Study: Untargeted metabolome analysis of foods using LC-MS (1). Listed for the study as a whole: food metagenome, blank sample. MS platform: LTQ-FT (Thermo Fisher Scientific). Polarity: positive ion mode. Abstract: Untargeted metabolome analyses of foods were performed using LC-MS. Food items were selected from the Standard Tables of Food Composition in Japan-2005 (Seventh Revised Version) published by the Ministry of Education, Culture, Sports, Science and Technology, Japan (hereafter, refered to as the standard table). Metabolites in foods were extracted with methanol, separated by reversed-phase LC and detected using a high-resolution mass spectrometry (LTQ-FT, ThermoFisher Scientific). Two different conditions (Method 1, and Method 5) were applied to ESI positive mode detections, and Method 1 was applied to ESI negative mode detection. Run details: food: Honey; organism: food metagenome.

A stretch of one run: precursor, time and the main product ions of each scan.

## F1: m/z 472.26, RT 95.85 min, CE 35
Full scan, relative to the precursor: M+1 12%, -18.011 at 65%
- 172.982 (9);
- 178.900 (21);
- 227.209 (9);
- 241.185 (5);
- 247.071 (15);
- 247.870 (5);
- 291.858 (3);
- 310.120 (9);
- 315.039 (33);
- 325.401 (29);
- 327.379 (4);
- 334.342 (6);
- 343.147 (5);
- 349.289 (12);
- 395.286 (7);
- 403.249 (14);
- 418.470 (14);
- 421.878 (16);
- 426.199 (7);
- 429.333 (25);
- 436.522 (4);
- 437.505 (21);
- 441.291 (25);
- 454.402 (100);
- 455.277 (9)

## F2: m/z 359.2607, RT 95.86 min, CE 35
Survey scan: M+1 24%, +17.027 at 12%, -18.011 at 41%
- 135.137 (2);
- 233.201 (4);
- 251.299 (35);
- 265.238 (14);
- 341.319 (100)

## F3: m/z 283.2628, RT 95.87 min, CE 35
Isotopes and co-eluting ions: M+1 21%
- 95.044 (7);
- 100.946 (5);
- 106.907 (4);
- 109.139 (5);
- 110.939 (6);
- 114.954 (4);
- 121.134 (3);
- 122.990 (4);
- 124.881 (4);
- 128.990 (4);
- 133.118 (2);
- 135.101 (17);
- 136.928 (4);
- 139.010 (4);
- 149.108 (4);
- 163.125 (5);
- 171.216 (2);
- 177.097 (6);
- 183.177 (2);
- 184.971 (3);
- 205.046 (3);
- 207.203 (3);
- 224.929 (8);
- 227.132 (3);
- 241.023 (3);
- 247.279 (42);
- 265.208 (100);
- 267.094 (2)

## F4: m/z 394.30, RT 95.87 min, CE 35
- 111.949 (17);
- 150.136 (48);
- 169.059 (38);
- 177.120 (82);
- 190.989 (70);
- 338.036 (29);
- 341.375 (60);
- 363.253 (51);
- 376.382 (100)

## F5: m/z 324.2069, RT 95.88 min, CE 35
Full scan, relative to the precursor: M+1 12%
- 268.203 (100);
- 306.190 (3)

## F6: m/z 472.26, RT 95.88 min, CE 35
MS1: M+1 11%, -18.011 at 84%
- 149.036 (19);
- 171.137 (28);
- 200.934 (12);
- 213.269 (8);
- 231.234 (12);
- 233.063 (8);
- 249.097 (12);
- 264.130 (16);
- 271.296 (24);
- 277.073 (13);
- 315.034 (43);
- 315.851 (24);
- 335.166 (17);
- 369.319 (7);
- 395.421 (14);
- 401.399 (35);
- 405.369 (16);
- 409.288 (11);
- 410.406 (8);
- 422.650 (27);
- 426.482 (7);
- 430.841 (19);
- 436.319 (49);
- 440.961 (79);
- 448.736 (10);
- 453.367 (100);
- 454.014 (55);
- 454.878 (38)

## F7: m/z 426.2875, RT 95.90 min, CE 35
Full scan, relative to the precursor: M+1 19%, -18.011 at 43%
- 135.177 (3);
- 161.066 (7);
- 168.863 (3);
- 185.131 (6);
- 197.941 (7);
- 215.263 (5);
- 218.176 (3);
- 239.005 (4);
- 245.290 (4);
- 263.327 (16);
- 271.215 (5);
- 281.323 (14);
- 288.242 (4);
- 293.168 (3);
- 300.852 (5);
- 322.692 (5);
- 333.162 (3);
- 339.366 (21);
- 354.361 (5);
- 357.113 (6);
- 358.657 (5);
- 377.120 (6);
- 378.067 (11);
- 378.913 (4);
- 395.249 (6);
- 405.242 (4);
- 408.131 (100);
- 409.476 (4)

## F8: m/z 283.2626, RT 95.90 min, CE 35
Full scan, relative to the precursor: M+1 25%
- 93.031 (4);
- 94.945 (8);
- 97.064 (4);
- 100.941 (9);
- 106.854 (3);
- 121.056 (10);
- 123.119 (4);
- 129.146 (2);
- 135.065 (16);
- 149.177 (9);
- 151.109 (3);
- 153.010 (3);
- 163.035 (5);
- 165.043 (4);
- 169.099 (2);
- 177.177 (4);
- 185.207 (3);
- 191.156 (4);
- 207.022 (3);
- 225.110 (8);
- 227.282 (6);
- 239.145 (8);
- 241.186 (8);
- 265.294 (100)

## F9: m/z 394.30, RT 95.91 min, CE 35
- 126.852 (17);
- 151.809 (14);
- 201.001 (9);
- 305.313 (13);
- 328.172 (14);
- 336.346 (8);
- 341.235 (18);
- 345.116 (15);
- 358.980 (8);
- 363.062 (46);
- 376.153 (100);
- 378.010 (16)

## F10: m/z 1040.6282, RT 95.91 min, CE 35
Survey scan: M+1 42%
- 329.296 (5);
- 373.203 (8);
- 375.363 (11);
- 392.404 (29);
- 441.260 (4);
- 477.533 (14);
- 536.167 (9);
- 653.106 (23);
- 669.260 (7);
- 762.467 (13);
- 803.475 (8);
- 891.236 (3);
- 919.458 (63);
- 930.516 (7);
- 979.227 (13);
- 1023.255 (100);
- 1024.052 (10)

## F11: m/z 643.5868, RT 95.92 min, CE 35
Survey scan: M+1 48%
- 223.966 (11);
- 235.027 (20);
- 288.012 (20);
- 309.299 (9);
- 313.333 (15);
- 371.935 (20);
- 432.332 (16);
- 475.754 (18);
- 483.237 (22);
- 494.201 (36);
- 508.251 (29);
- 513.438 (20);
- 543.682 (12);
- 550.489 (11);
- 557.440 (26);
- 562.088 (26);
- 564.553 (15);
- 565.160 (38);
- 598.450 (12);
- 601.561 (24);
- 606.682 (6);
- 608.475 (11);
- 612.175 (10);
- 625.317 (100);
- 625.924 (25)

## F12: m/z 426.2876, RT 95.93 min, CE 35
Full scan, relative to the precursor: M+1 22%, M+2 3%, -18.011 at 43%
- 142.938 (6);
- 148.948 (4);
- 171.133 (3);
- 179.127 (3);
- 227.278 (8);
- 228.279 (8);
- 263.172 (9);
- 266.303 (3);
- 279.248 (3);
- 288.798 (4);
- 316.116 (3);
- 328.336 (5);
- 332.292 (14);
- 339.293 (10);
- 349.948 (8);
- 353.380 (5);
- 354.955 (4);
- 356.226 (5);
- 357.122 (4);
- 373.221 (17);
- 379.265 (12);
- 381.396 (35);
- 382.043 (7);
- 390.818 (25);
- 395.380 (19);
- 405.310 (4);
- 407.338 (10);
- 408.205 (100)

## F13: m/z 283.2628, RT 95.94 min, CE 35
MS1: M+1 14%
- 95.066 (7);
- 100.955 (10);
- 107.001 (5);
- 109.043 (6);
- 115.068 (4);
- 121.128 (3);
- 122.990 (8);
- 124.996 (5);
- 126.964 (3);
- 135.005 (6);
- 137.058 (3);
- 149.143 (8);
- 151.061 (6);
- 163.170 (7);
- 171.030 (4);
- 177.158 (4);
- 184.990 (5);
- 191.088 (3);
- 212.768 (7);
- 224.980 (14);
- 227.012 (3);
- 233.206 (5);
- 237.268 (4);
- 239.301 (7);
- 241.141 (3);
- 247.251 (78);
- 258.123 (7);
- 265.144 (100)

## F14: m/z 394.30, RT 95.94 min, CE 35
- 110.940 (4);
- 149.113 (6);
- 167.045 (13);
- 187.142 (9);
- 197.209 (3);
- 223.279 (33);
- 244.064 (4);
- 247.211 (2);
- 282.316 (8);
- 285.110 (14);
- 300.767 (6);
- 306.373 (9);
- 308.761 (3);
- 326.162 (4);
- 331.341 (5);
- 341.263 (5);
- 344.956 (11);
- 355.357 (8);
- 359.172 (22);
- 363.352 (25);
- 367.095 (15);
- 376.360 (100)

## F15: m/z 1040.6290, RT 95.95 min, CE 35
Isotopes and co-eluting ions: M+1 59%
- 329.259 (14);
- 353.234 (16);
- 419.669 (12);
- 431.448 (7);
- 477.335 (43);
- 491.668 (15);
- 521.180 (5);
- 549.402 (5);
- 620.985 (4);
- 681.379 (14);
- 697.514 (12);
- 718.889 (10);
- 784.948 (34);
- 792.537 (7);
- 827.283 (18);
- 901.244 (8);
- 919.372 (70);
- 1005.074 (17);
- 1023.358 (100)

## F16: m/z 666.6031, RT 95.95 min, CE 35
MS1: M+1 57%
- 285.888 (4);
- 362.160 (13);
- 377.687 (13);
- 379.269 (10);
- 404.905 (7);
- 407.862 (21);
- 418.294 (5);
- 426.304 (11);
- 457.137 (4);
- 471.652 (16);
- 478.452 (11);
- 486.348 (6);
- 539.552 (18);
- 546.551 (9);
- 561.346 (6);
- 595.234 (10);
- 608.614 (12);
- 609.426 (13);
- 610.417 (15);
- 648.514 (100);
- 649.457 (19)

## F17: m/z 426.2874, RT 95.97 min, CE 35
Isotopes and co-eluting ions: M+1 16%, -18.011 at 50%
- 138.174 (6);
- 199.138 (2);
- 217.082 (5);
- 218.048 (3);
- 220.078 (11);
- 223.019 (7);
- 254.792 (4);
- 267.705 (15);
- 270.848 (5);
- 281.254 (13);
- 297.188 (5);
- 320.192 (4);
- 334.239 (4);
- 339.304 (7);
- 345.415 (10);
- 358.113 (7);
- 366.166 (4);
- 377.097 (38);
- 380.333 (15);
- 390.274 (3);
- 391.050 (10);
- 391.664 (6);
- 395.093 (5);
- 402.819 (11);
- 407.449 (21);
- 408.134 (100);
- 409.076 (19);
- 409.897 (7)

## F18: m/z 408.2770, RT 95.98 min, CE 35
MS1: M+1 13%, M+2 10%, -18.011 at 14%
- 146.831 (7);
- 193.199 (5);
- 199.879 (6);
- 210.941 (5);
- 219.257 (5);
- 245.311 (8);
- 253.211 (8);
- 259.126 (7);
- 264.299 (11);
- 265.173 (5);
- 266.305 (8);
- 278.085 (17);
- 292.749 (12);
- 298.290 (14);
- 300.778 (9);
- 319.066 (11);
- 325.135 (5);
- 341.258 (34);
- 342.878 (9);
- 355.226 (6);
- 359.139 (42);
- 361.855 (5);
- 365.094 (23);
- 371.456 (16);
- 372.848 (32);
- 389.341 (45);
- 390.323 (100);
- 391.296 (12)

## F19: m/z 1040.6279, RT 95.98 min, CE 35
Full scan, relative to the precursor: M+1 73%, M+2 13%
- 901.122 (27);
- 919.460 (100);
- 979.902 (21);
- 1023.288 (32);
- 1023.963 (10)

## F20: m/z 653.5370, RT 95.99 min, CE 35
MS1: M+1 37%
- 209.179 (5);
- 219.279 (5);
- 271.774 (3);
- 285.179 (3);
- 371.344 (7);
- 383.263 (5);
- 389.469 (7);
- 397.486 (4);
- 400.199 (7);
- 401.284 (7);
- 403.227 (5);
- 417.237 (5);
- 430.238 (3);
- 439.465 (5);
- 443.384 (6);
- 445.318 (3);
- 471.551 (8);
- 502.451 (3);
- 555.282 (6);
- 565.416 (3);
- 567.908 (4);
- 597.541 (3);
- 615.594 (4);
- 621.864 (3);
- 625.700 (6);
- 634.227 (3);
- 635.689 (100);
- 636.410 (4)

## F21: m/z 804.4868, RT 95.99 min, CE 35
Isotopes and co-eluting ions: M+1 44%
- 266.330 (3);
- 270.992 (7);
- 313.126 (15);
- 357.416 (4);
- 373.092 (3);
- 373.978 (26);
- 381.108 (3);
- 400.825 (4);
- 415.283 (7);
- 417.156 (2);
- 462.790 (3);
- 471.897 (3);
- 479.331 (10);
- 485.335 (4);
- 488.799 (6);
- 523.321 (6);
- 551.223 (3);
- 679.953 (4);
- 683.474 (6);
- 691.760 (3);
- 699.387 (9);
- 743.556 (4);
- 787.244 (100)

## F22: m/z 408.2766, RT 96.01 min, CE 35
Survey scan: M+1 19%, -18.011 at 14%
- 248.068 (25);
- 263.274 (57);
- 264.160 (15);
- 287.075 (7);
- 317.176 (9);
- 330.320 (46);
- 341.348 (19);
- 355.163 (35);
- 357.410 (9);
- 360.237 (8);
- 362.347 (8);
- 367.248 (17);
- 390.685 (100)

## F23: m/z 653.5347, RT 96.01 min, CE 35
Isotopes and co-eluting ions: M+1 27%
- 215.214 (2);
- 228.830 (3);
- 233.135 (7);
- 265.148 (19);
- 278.168 (3);
- 383.237 (5);
- 385.375 (3);
- 386.756 (7);
- 388.390 (3);
- 403.389 (3);
- 405.147 (3);
- 425.478 (6);
- 431.389 (3);
- 439.528 (8);
- 443.150 (4);
- 445.781 (6);
- 455.017 (5);
- 475.553 (5);
- 499.331 (3);
- 523.874 (4);
- 579.723 (3);
- 590.553 (2);
- 593.693 (2);
- 599.753 (22);
- 612.184 (14);
- 615.290 (2);
- 635.616 (100);
- 636.622 (3)

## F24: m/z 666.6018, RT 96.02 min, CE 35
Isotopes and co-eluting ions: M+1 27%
- 266.297 (18);
- 301.235 (47);
- 347.394 (7);
- 349.333 (10);
- 432.445 (9);
- 446.101 (8);
- 467.485 (12);
- 504.069 (11);
- 567.809 (14);
- 569.290 (6);
- 599.080 (14);
- 610.475 (5);
- 620.267 (26);
- 648.373 (100);
- 649.363 (16)

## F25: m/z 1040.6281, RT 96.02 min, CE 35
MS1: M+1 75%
- 328.958 (15);
- 357.273 (9);
- 415.350 (4);
- 416.941 (6);
- 477.385 (4);
- 478.244 (23);
- 520.986 (5);
- 547.190 (5);
- 548.665 (16);
- 697.391 (20);
- 697.994 (23);
- 709.627 (9);
- 742.093 (9);
- 892.249 (13);
- 919.239 (61);
- 1023.415 (100);
- 1024.431 (51)

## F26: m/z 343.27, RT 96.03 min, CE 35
- 307.211 (5);
- 325.303 (100)

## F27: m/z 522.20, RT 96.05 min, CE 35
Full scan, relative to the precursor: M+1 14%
- 155.838 (16);
- 198.775 (14);
- 253.257 (35);
- 285.024 (9);
- 297.122 (38);
- 309.037 (20);
- 310.725 (50);
- 322.134 (8);
- 404.151 (12);
- 419.166 (29);
- 458.272 (18);
- 459.464 (92);
- 463.528 (12);
- 465.360 (42);
- 481.131 (79);
- 490.808 (39);
- 494.380 (50);
- 500.700 (49);
- 504.076 (90);
- 504.794 (100)

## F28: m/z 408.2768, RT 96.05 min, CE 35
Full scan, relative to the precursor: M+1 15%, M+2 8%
- 134.894 (5);
- 159.016 (6);
- 169.049 (9);
- 174.887 (14);
- 186.878 (9);
- 194.170 (5);
- 197.046 (4);
- 220.275 (7);
- 243.045 (6);
- 265.189 (5);
- 269.223 (4);
- 272.978 (11);
- 281.273 (12);
- 286.946 (7);
- 313.129 (6);
- 341.346 (29);
- 343.273 (15);
- 349.088 (6);
- 350.271 (5);
- 358.676 (9);
- 359.387 (25);
- 363.075 (4);
- 364.404 (6);
- 365.042 (8);
- 367.098 (15);
- 373.045 (17);
- 390.170 (100);
- 390.945 (14)

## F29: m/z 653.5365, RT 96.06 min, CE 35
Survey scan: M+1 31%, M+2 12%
- 187.105 (3);
- 247.095 (2);
- 253.124 (3);
- 265.079 (15);
- 306.969 (4);
- 324.332 (3);
- 363.117 (3);
- 369.325 (3);
- 373.029 (3);
- 377.820 (5);
- 387.284 (3);
- 389.395 (4);
- 403.104 (8);
- 410.435 (3);
- 411.708 (4);
- 424.961 (2);
- 439.314 (3);
- 443.348 (12);
- 450.237 (3);
- 453.326 (3);
- 471.217 (7);
- 503.068 (4);
- 515.057 (2);
- 521.423 (2);
- 569.524 (4);
- 599.587 (12);
- 600.221 (5);
- 635.653 (100)

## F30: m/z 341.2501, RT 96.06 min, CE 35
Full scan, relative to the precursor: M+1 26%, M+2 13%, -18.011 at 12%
- 146.999 (3);
- 197.001 (2);
- 288.991 (3);
- 290.249 (3);
- 325.285 (100)

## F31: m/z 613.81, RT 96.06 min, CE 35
- 222.115 (22);
- 267.238 (10);
- 269.165 (11);
- 281.268 (21);
- 351.671 (25);
- 355.266 (65);
- 358.154 (55);
- 358.991 (53);
- 370.783 (20);
- 466.509 (24);
- 500.272 (30);
- 559.182 (23);
- 564.515 (17);
- 581.565 (53);
- 595.447 (63);
- 596.380 (100)

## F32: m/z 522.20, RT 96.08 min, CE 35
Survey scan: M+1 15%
- 198.130 (22);
- 302.980 (47);
- 351.090 (15);
- 423.788 (26);
- 454.412 (33);
- 464.189 (17);
- 471.233 (11);
- 477.752 (39);
- 481.040 (20);
- 486.078 (41);
- 491.361 (73);
- 503.128 (56);
- 504.270 (100)

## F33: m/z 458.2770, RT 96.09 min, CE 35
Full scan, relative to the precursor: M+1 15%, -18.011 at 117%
- 169.017 (2);
- 205.996 (4);
- 296.139 (3);
- 313.316 (2);
- 315.165 (4);
- 331.084 (2);
- 332.907 (6);
- 346.278 (8);
- 358.406 (4);
- 366.936 (3);
- 395.677 (3);
- 409.301 (8);
- 415.335 (3);
- 421.250 (3);
- 439.413 (24);
- 440.345 (57);
- 441.216 (100);
- 441.931 (4)

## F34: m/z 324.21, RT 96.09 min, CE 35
- 268.220 (100)

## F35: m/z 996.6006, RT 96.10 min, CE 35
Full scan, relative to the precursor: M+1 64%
- 260.887 (7);
- 329.392 (22);
- 373.409 (11);
- 397.386 (4);
- 415.318 (15);
- 447.265 (5);
- 477.513 (11);
- 484.920 (9);
- 487.067 (4);
- 496.318 (5);
- 507.294 (5);
- 529.312 (3);
- 533.412 (6);
- 608.866 (4);
- 609.621 (10);
- 628.576 (5);
- 665.371 (4);
- 743.442 (2);
- 787.832 (5);
- 829.175 (5);
- 858.377 (3);
- 875.256 (47);
- 892.270 (9);
- 908.191 (13);
- 953.911 (10);
- 968.991 (5);
- 979.180 (100);
- 979.913 (8)

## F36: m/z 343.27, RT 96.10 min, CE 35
- 146.932 (3);
- 171.128 (3);
- 249.235 (3);
- 272.898 (3);
- 301.209 (2);
- 325.281 (100)

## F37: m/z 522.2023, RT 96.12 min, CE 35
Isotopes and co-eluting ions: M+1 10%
- 196.008 (10);
- 277.037 (8);
- 290.922 (10);
- 324.756 (7);
- 336.314 (8);
- 337.970 (8);
- 342.681 (19);
- 348.826 (14);
- 371.033 (14);
- 387.277 (14);
- 389.047 (21);
- 445.765 (11);
- 451.348 (10);
- 478.231 (8);
- 479.302 (52);
- 486.502 (100);
- 503.200 (37);
- 504.180 (52);
- 505.244 (21)

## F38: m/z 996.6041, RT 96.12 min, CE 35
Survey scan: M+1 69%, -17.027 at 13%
- 311.187 (3);
- 353.240 (4);
- 375.209 (8);
- 419.371 (4);
- 445.161 (7);
- 458.886 (8);
- 477.197 (12);
- 485.154 (2);
- 489.446 (9);
- 542.373 (9);
- 697.028 (6);
- 712.637 (10);
- 725.140 (5);
- 727.557 (4);
- 769.066 (3);
- 787.401 (15);
- 875.261 (55);
- 888.542 (2);
- 960.584 (5);
- 963.193 (10);
- 978.847 (9);
- 979.454 (100)

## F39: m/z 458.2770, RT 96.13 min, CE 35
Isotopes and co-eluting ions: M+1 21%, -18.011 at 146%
- 133.100 (3);
- 137.017 (5);
- 183.063 (2);
- 196.954 (3);
- 207.125 (9);
- 243.205 (4);
- 315.206 (8);
- 369.357 (6);
- 371.721 (7);
- 375.368 (7);
- 389.268 (5);
- 390.042 (5);
- 391.145 (6);
- 395.199 (10);
- 397.484 (4);
- 400.407 (3);
- 409.346 (3);
- 413.357 (9);
- 414.715 (3);
- 421.741 (7);
- 423.459 (3);
- 425.301 (3);
- 426.227 (4);
- 427.327 (21);
- 431.401 (3);
- 439.457 (27);
- 440.320 (37);
- 441.341 (100)

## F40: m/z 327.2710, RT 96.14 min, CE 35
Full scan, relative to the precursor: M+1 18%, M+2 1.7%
- 117.019 (2);
- 120.099 (4);
- 186.056 (2);
- 249.222 (2);
- 250.288 (2);
- 268.154 (2);
- 279.216 (3);
- 292.221 (6);
- 297.228 (8);
- 310.200 (100);
- 311.176 (4)

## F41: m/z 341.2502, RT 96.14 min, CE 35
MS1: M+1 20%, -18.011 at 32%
- 106.872 (5);
- 161.205 (7);
- 173.214 (2);
- 183.140 (2);
- 189.108 (6);
- 197.221 (13);
- 210.906 (13);
- 243.287 (2);
- 245.093 (5);
- 281.225 (3);
- 287.145 (3);
- 297.135 (2);
- 299.144 (4);
- 301.087 (2);
- 305.303 (9);
- 323.297 (100);
- 341.248 (3)

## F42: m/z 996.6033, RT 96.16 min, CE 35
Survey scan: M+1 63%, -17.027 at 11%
- 329.258 (8);
- 353.293 (11);
- 355.238 (11);
- 371.247 (4);
- 397.320 (6);
- 419.004 (6);
- 441.010 (6);
- 457.661 (4);
- 477.296 (6);
- 504.861 (6);
- 509.824 (6);
- 521.057 (9);
- 528.915 (4);
- 573.279 (8);
- 642.665 (4);
- 655.274 (5);
- 697.161 (6);
- 768.995 (5);
- 771.551 (4);
- 847.654 (6);
- 857.300 (5);
- 873.143 (12);
- 875.309 (32);
- 904.131 (6);
- 935.527 (10);
- 960.773 (6);
- 978.787 (38);
- 979.565 (100)

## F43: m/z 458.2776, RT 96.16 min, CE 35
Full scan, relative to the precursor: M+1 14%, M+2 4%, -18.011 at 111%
- 136.870 (5);
- 145.071 (4);
- 193.011 (2);
- 197.151 (2);
- 205.060 (6);
- 207.248 (4);
- 231.243 (5);
- 257.245 (2);
- 263.112 (3);
- 278.178 (2);
- 307.189 (2);
- 311.212 (3);
- 315.247 (4);
- 320.206 (5);
- 329.395 (5);
- 339.148 (3);
- 369.964 (3);
- 389.303 (3);
- 391.106 (5);
- 408.732 (3);
- 413.459 (3);
- 416.739 (3);
- 423.258 (4);
- 428.252 (4);
- 440.172 (58);
- 441.321 (100);
- 456.350 (3)

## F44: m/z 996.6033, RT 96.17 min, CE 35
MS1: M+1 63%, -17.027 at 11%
- 311.123 (4);
- 354.241 (2);
- 374.196 (4);
- 398.040 (23);
- 456.798 (23);
- 462.084 (4);
- 477.332 (4);
- 478.197 (9);
- 521.159 (4);
- 522.211 (2);
- 524.070 (6);
- 654.411 (17);
- 668.217 (10);
- 670.331 (9);
- 683.013 (12);
- 739.578 (3);
- 759.771 (3);
- 831.417 (7);
- 832.385 (2);
- 874.300 (11);
- 875.268 (10);
- 876.417 (15);
- 915.519 (5);
- 936.611 (14);
- 980.284 (100)

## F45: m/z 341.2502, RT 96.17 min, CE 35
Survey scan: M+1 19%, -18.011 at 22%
- 123.114 (3);
- 132.864 (3);
- 135.177 (2);
- 148.936 (3);
- 157.074 (2);
- 159.027 (2);
- 168.978 (4);
- 173.201 (3);
- 211.038 (9);
- 217.204 (3);
- 247.226 (9);
- 251.307 (7);
- 270.872 (3);
- 285.163 (2);
- 323.284 (100)

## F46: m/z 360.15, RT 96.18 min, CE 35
- 247.236 (5);
- 249.310 (2);
- 251.200 (39);
- 265.325 (20);
- 288.916 (3);
- 311.191 (3);
- 315.339 (4);
- 316.174 (3);
- 324.387 (5);
- 325.012 (45);
- 341.267 (100);
- 342.210 (69)

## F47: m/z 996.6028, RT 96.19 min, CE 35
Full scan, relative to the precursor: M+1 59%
- 311.320 (11);
- 315.163 (3);
- 353.279 (5);
- 357.249 (6);
- 364.229 (6);
- 371.344 (2);
- 396.815 (4);
- 461.155 (3);
- 477.197 (5);
- 486.187 (4);
- 520.933 (5);
- 522.476 (5);
- 550.431 (5);
- 567.167 (3);
- 592.932 (12);
- 653.849 (5);
- 663.518 (6);
- 765.383 (3);
- 787.213 (3);
- 848.786 (6);
- 873.921 (4);
- 875.380 (18);
- 876.355 (32);
- 892.196 (9);
- 974.285 (8);
- 979.178 (25);
- 980.231 (100);
- 980.842 (3)

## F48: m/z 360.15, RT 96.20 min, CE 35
- 121.004 (3);
- 122.931 (5);
- 144.932 (4);
- 149.085 (2);
- 162.852 (6);
- 179.810 (4);
- 229.069 (4);
- 247.199 (12);
- 250.818 (4);
- 252.259 (19);
- 288.798 (3);
- 293.277 (5);
- 311.188 (6);
- 323.137 (6);
- 324.975 (55);
- 341.246 (100);
- 342.278 (97)

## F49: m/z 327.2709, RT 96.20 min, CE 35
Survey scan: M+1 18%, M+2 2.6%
- 143.146 (3);
- 144.159 (2);
- 213.271 (4);
- 214.143 (4);
- 227.026 (4);
- 228.224 (4);
- 240.118 (2);
- 246.094 (3);
- 250.261 (6);
- 279.289 (4);
- 282.264 (5);
- 297.158 (12);
- 310.231 (100);
- 311.127 (5)

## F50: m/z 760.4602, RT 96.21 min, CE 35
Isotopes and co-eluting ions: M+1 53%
- 339.184 (2);
- 373.273 (4);
- 461.174 (3);
- 463.393 (3);
- 523.373 (2);
- 533.308 (2);
- 534.619 (3);
- 546.934 (3);
- 551.153 (2);
- 637.231 (7);
- 639.380 (14);
- 644.370 (2);
- 655.786 (3);
- 699.510 (2);
- 700.755 (3);
- 727.487 (5);
- 729.278 (3);
- 743.266 (100)

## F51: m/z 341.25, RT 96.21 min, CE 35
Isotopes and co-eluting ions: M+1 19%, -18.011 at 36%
- 135.085 (7);
- 143.009 (9);
- 151.133 (3);
- 156.916 (2);
- 158.942 (5);
- 167.160 (3);
- 173.004 (5);
- 174.858 (2);
- 187.110 (3);
- 191.077 (2);
- 192.917 (4);
- 197.194 (2);
- 211.067 (10);
- 287.128 (4);
- 305.272 (9);
- 313.336 (5);
- 323.244 (100)
